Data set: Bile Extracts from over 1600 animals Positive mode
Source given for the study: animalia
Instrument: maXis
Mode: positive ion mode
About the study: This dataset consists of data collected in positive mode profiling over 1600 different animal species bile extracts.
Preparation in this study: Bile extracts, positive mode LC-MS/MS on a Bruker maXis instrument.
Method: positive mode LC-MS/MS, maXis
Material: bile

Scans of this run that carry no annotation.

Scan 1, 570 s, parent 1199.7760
226.9494 <2>
352.8956 <2>
412.8538 <2>
430.9177 <2>
666.8604 <2>
796.5272 <3>
796.5803 <2>
808.5991 <3>
1197.7617 <8>
1199.7743 <100>

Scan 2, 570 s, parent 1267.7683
226.9554 <5>
294.9416 <5>
1198.7479 <8>
1199.5414 <11>
1199.6554 <18>
1199.7788 <100>
1200.5411 <5>
1200.7859 <71>
1201.7672 <32>
1202.7932 <13>

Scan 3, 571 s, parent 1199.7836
226.9536 <3>
566.2498 <1>
796.5865 <3>
808.5375 <4>
808.5928 <2>
921.6070 <2>
1197.6965 <3>
1197.7836 <4>
1198.2244 <1>
1199.7806 <100>

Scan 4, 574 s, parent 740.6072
135.0030 <5>
164.0131 <3>
200.9556 <8>
216.9248 <7>
226.9531 <8>
672.6279 <100>
673.4806 <6>
673.6287 <42>
674.5804 <4>
674.6429 <10>

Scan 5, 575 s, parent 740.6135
135.0042 <7>
200.9475 <10>
226.9507 <5>
270.9716 <5>
672.5048 <8>
672.6235 <100>
673.5306 <7>
673.6285 <49>
674.6312 <12>
675.6318 <4>

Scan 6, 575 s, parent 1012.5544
158.9639 <32>
216.9251 <7>
226.9509 <100>
625.5022 <8>
672.6405 <9>
749.5063 <8>
808.5189 <15>
808.5751 <29>
809.5319 <13>
809.5823 <25>

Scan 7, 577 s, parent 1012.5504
158.9629 <31>
226.9504 <100>
294.9306 <9>
625.5174 <10>
749.5021 <11>
750.5148 <8>
808.5275 <8>
808.5818 <30>
809.5096 <13>
809.5789 <11>

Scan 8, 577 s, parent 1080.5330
158.9654 <18>
226.9505 <100>
227.9470 <8>
270.9802 <7>
294.9366 <15>
362.9202 <19>
430.9106 <5>
672.6190 <5>
808.5948 <25>
809.5798 <9>

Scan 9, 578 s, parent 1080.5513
158.9656 <11>
226.9511 <100>
294.9385 <14>
362.9322 <11>
430.9175 <12>
672.6063 <9>
749.5196 <9>
808.5869 <28>
809.5373 <12>
809.5856 <11>

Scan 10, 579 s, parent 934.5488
146.9820 <14>
200.9503 <11>
216.9220 <100>
218.9234 <19>
226.9504 <17>
354.9038 <9>
672.6245 <24>
673.6219 <11>
796.5762 <15>
808.5865 <9>

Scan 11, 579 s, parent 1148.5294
158.9664 <6>
226.9507 <100>
294.9418 <14>
362.9270 <33>
430.9143 <22>
672.6265 <10>
806.5776 <9>
808.5728 <27>
809.5822 <9>
876.5713 <9>

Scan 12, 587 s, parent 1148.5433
158.9528 <11>
226.9491 <100>
362.9245 <25>
430.9079 <25>
498.8840 <10>
672.6389 <13>
750.5062 <12>
808.5255 <12>
808.5986 <36>
809.5907 <15>

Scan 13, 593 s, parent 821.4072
135.0037 <4>
158.9622 <3>
175.0384 <3>
216.9195 <8>
226.9481 <11>
685.2496 <4>
685.4341 <100>
686.3651 <13>
686.4359 <47>
687.4459 <11>

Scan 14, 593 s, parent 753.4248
98.9870 <3>
158.9685 <5>
184.0613 <5>
216.9229 <14>
226.9494 <12>
495.2647 <4>
551.3254 <4>
685.4321 <100>
686.4348 <43>
687.4315 <11>

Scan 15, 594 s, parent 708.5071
226.9530 <20>
439.2053 <20>
495.2638 <100>
496.2700 <38>
551.2635 <19>
551.3290 <87>
552.3314 <19>
607.3875 <45>
608.3904 <24>
663.4509 <42>

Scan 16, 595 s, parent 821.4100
146.9816 <10>
157.0899 <6>
216.9201 <7>
226.9517 <21>
410.8541 <7>
685.2787 <8>
685.3646 <25>
685.4335 <100>
686.4425 <35>
687.4064 <8>

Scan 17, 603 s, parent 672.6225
134.9998 <9>
158.9624 <6>
200.9306 <5>
200.9538 <23>
216.9204 <8>
226.9510 <9>
271.9625 <6>
284.8507 <5>
341.0414 <5>
672.6249 <100>

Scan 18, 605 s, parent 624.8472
158.9650 <22>
200.9521 <11>
216.9236 <17>
218.9191 <12>
226.9525 <45>
455.9839 <9>
539.9954 <18>
621.9344 <11>
622.0278 <100>
623.0313 <21>

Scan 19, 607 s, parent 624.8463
158.9645 <54>
200.9488 <11>
216.9179 <49>
226.9501 <50>
393.9603 <10>
477.9948 <11>
540.0053 <14>
621.9080 <9>
622.0292 <100>
623.0284 <27>

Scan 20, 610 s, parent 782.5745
146.9816 <32>
158.9618 <6>
184.0726 <100>
226.9514 <9>
577.5110 <5>
597.4788 <4>
599.4961 <13>
600.5190 <7>
723.4898 <6>
780.5103 <4>

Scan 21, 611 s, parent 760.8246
158.9650 <6>
184.0715 <100>
185.0776 <14>
200.9473 <7>
216.9217 <20>
218.9208 <6>
226.9498 <49>
294.9334 <5>
352.8907 <9>
362.9194 <6>

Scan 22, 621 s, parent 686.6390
167.0605 <11>
200.9569 <11>
216.9279 <10>
225.0401 <13>
226.9513 <12>
285.0120 <11>
355.0648 <8>
357.0666 <8>
359.0253 <13>
686.6343 <100>

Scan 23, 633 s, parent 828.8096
158.9656 <18>
184.0791 <10>
216.9245 <24>
218.9191 <9>
226.9530 <100>
270.9729 <10>
294.9402 <12>
352.9087 <24>
362.9280 <9>
420.8767 <9>

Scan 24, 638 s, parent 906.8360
158.9684 <10>
198.9599 <4>
226.9504 <100>
270.9752 <8>
294.9351 <17>
362.9203 <32>
430.9080 <38>
463.2082 <4>
498.8766 <6>
498.9147 <6>

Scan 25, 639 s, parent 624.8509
158.9633 <15>
216.9236 <41>
218.9116 <9>
226.9494 <32>
393.9616 <7>
539.9907 <14>
621.9067 <7>
622.0272 <100>
623.0087 <14>
623.0435 <12>

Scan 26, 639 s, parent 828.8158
158.9653 <14>
216.9121 <29>
217.9197 <8>
218.9182 <14>
226.9535 <100>
294.9384 <15>
336.9288 <9>
352.9027 <19>
362.9163 <9>
420.8866 <14>

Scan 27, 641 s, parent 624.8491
158.9629 <15>
200.9544 <7>
216.9176 <28>
218.9156 <7>
226.9499 <45>
455.9760 <7>
475.9984 <8>
540.0081 <14>
622.0278 <100>
623.0288 <25>

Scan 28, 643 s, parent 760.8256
158.9601 <8>
184.0732 <100>
185.0761 <7>
200.9568 <7>
216.9246 <22>
218.9212 <12>
226.9521 <69>
270.9798 <6>
352.8998 <7>
420.8825 <9>

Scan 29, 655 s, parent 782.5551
135.0022 <7>
146.9790 <38>
164.9993 <9>
184.0704 <100>
226.9168 <8>
226.9528 <31>
577.5140 <13>
599.5037 <25>
723.4888 <13>
724.4864 <8>

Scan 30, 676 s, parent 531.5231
135.0067 <10>
158.9390 <6>
158.9642 <14>
190.9277 <5>
226.9496 <7>
349.3250 <5>
529.3329 <4>
531.5255 <100>

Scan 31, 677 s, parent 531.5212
135.0023 <3>
157.0036 <3>
158.9655 <10>
226.9552 <15>
273.0864 <3>
348.2839 <3>
529.3342 <4>
531.5281 <100>

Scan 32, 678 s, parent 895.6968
158.9697 <13>
226.9525 <46>
270.9771 <15>
352.9009 <21>
362.9070 <11>
571.4619 <13>
827.5519 <12>
827.7015 <100>
828.7143 <55>
829.7241 <17>

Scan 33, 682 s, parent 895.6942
226.9478 <32>
549.4898 <9>
571.4652 <11>
573.4894 <13>
827.5825 <16>
827.7067 <100>
828.5869 <9>
828.6588 <30>
828.7186 <33>
829.7060 <18>

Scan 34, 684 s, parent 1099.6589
158.9624 <31>
226.9501 <100>
294.9383 <33>
362.9362 <4>
430.9167 <6>
756.5533 <4>
827.6039 <4>
827.6904 <8>
828.7251 <8>
853.7360 <4>

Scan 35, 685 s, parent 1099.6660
158.9653 <17>
226.9480 <100>
227.9409 <3>
294.9354 <16>
362.9044 <4>
430.9136 <6>
827.7026 <9>
828.7137 <3>

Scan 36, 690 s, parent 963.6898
158.9488 <9>
226.9536 <7>
545.4554 <7>
549.4893 <7>
571.4161 <7>
827.7091 <100>
828.6388 <14>
828.7217 <39>
829.6282 <7>
829.7079 <15>

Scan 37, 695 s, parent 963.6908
549.4869 <13>
550.4885 <8>
571.4503 <10>
600.4924 <6>
827.7116 <100>
828.5416 <6>
828.6300 <19>
828.7224 <57>
829.7414 <14>
830.7168 <5>

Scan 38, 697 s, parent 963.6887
549.4893 <8>
551.4922 <7>
571.4675 <14>
572.4738 <9>
827.5496 <7>
827.7119 <100>
828.6212 <13>
828.7111 <56>
829.6545 <10>
829.7244 <18>

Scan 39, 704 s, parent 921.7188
551.4868 <6>
571.4800 <9>
572.4631 <9>
575.4937 <6>
597.4721 <7>
853.5656 <10>
853.7245 <100>
854.7339 <78>
855.7338 <27>
856.7430 <7>

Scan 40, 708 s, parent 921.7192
550.4869 <6>
571.4765 <8>
575.5148 <7>
597.4725 <9>
598.4767 <7>
599.5030 <9>
853.7291 <100>
854.7291 <47>
855.6660 <7>
855.7394 <14>

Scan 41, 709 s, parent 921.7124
146.9774 <5>
549.4743 <9>
575.4888 <6>
597.4440 <6>
597.4941 <9>
853.5652 <7>
853.7271 <100>
854.7219 <33>
855.7256 <14>
856.7300 <6>

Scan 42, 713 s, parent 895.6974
523.4747 <6>
545.4473 <6>
549.4974 <12>
571.4750 <13>
572.4783 <5>
573.4866 <6>
827.7102 <100>
828.5793 <10>
828.7106 <46>
829.7042 <15>

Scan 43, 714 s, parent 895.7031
523.4650 <7>
549.4753 <12>
551.5075 <8>
571.4649 <19>
572.4711 <10>
573.4606 <7>
599.4998 <10>
827.7086 <100>
828.7181 <60>
829.7159 <16>

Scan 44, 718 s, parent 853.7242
109.1041 <9>
571.4734 <11>
575.5155 <11>
576.5137 <9>
577.5171 <9>
597.4871 <20>
599.4922 <10>
600.5154 <8>
782.5300 <9>
853.7151 <100>

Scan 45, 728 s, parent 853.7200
146.9851 <8>
226.9484 <15>
551.4984 <7>
571.4701 <10>
573.4682 <7>
575.4911 <15>
576.5037 <7>
597.4799 <14>
598.4919 <7>
853.7200 <100>

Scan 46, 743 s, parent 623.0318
393.9736 <18>
413.9766 <12>
415.9708 <11>
455.9805 <12>
475.9834 <15>
477.9872 <36>
540.0052 <77>
541.0097 <11>
558.0186 <30>
623.0321 <100>

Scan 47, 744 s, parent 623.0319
331.9534 <16>
393.9669 <27>
413.9760 <16>
415.9682 <20>
455.9952 <14>
475.9955 <20>
477.9880 <30>
540.0073 <100>
558.0197 <28>
623.0302 <87>

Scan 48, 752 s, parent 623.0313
331.9529 <15>
393.9735 <22>
413.9768 <16>
415.9678 <16>
455.9873 <21>
475.9946 <26>
477.9895 <46>
540.0074 <100>
558.0192 <34>
623.0300 <97>

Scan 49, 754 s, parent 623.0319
331.9559 <14>
393.9694 <22>
415.9732 <15>
455.9887 <20>
475.9919 <18>
477.9868 <36>
540.0062 <100>
541.0080 <13>
558.0162 <34>
623.0344 <91>

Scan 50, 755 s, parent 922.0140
301.1437 <18>
415.7543 <4>
539.9780 <5>
622.0238 <10>
724.0024 <4>
765.7632 <4>
778.5898 <4>
789.8292 <5>
789.9949 <8>
922.0125 <100>

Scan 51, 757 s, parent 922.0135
301.1436 <22>
302.1401 <6>
303.1429 <3>
621.9910 <6>
624.6885 <4>
706.3633 <4>
922.0182 <100>

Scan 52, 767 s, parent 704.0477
296.9269 <6>
311.3749 <6>
431.9583 <6>
537.9667 <7>
621.9504 <6>
622.0247 <6>
643.8697 <10>
644.0113 <100>
644.9611 <6>
645.0104 <17>

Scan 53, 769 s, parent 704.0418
292.8886 <6>
375.1778 <5>
505.9117 <5>
520.8513 <7>
602.0027 <5>
602.0342 <6>
622.0286 <5>
643.8965 <11>
644.0134 <100>
645.0105 <13>

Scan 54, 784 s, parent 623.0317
331.9538 <12>
393.9680 <21>
413.9762 <14>
415.9719 <16>
455.9877 <19>
475.9920 <24>
477.9883 <39>
540.0045 <95>
558.0142 <37>
623.0309 <100>

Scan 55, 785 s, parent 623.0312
393.9707 <22>
413.9761 <14>
415.9724 <13>
455.9880 <21>
475.9937 <23>
477.9896 <38>
540.0059 <100>
541.0103 <13>
558.0165 <32>
623.0336 <97>

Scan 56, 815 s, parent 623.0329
331.9530 <14>
393.9701 <26>
415.9708 <14>
455.9856 <18>
475.9926 <24>
477.9885 <42>
540.0059 <100>
541.0090 <13>
558.0176 <35>
623.0312 <86>

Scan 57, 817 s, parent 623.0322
393.9704 <22>
413.9782 <14>
415.9710 <14>
455.9863 <16>
475.9932 <24>
477.9891 <40>
540.0054 <100>
541.0107 <14>
558.0167 <37>
623.0320 <98>
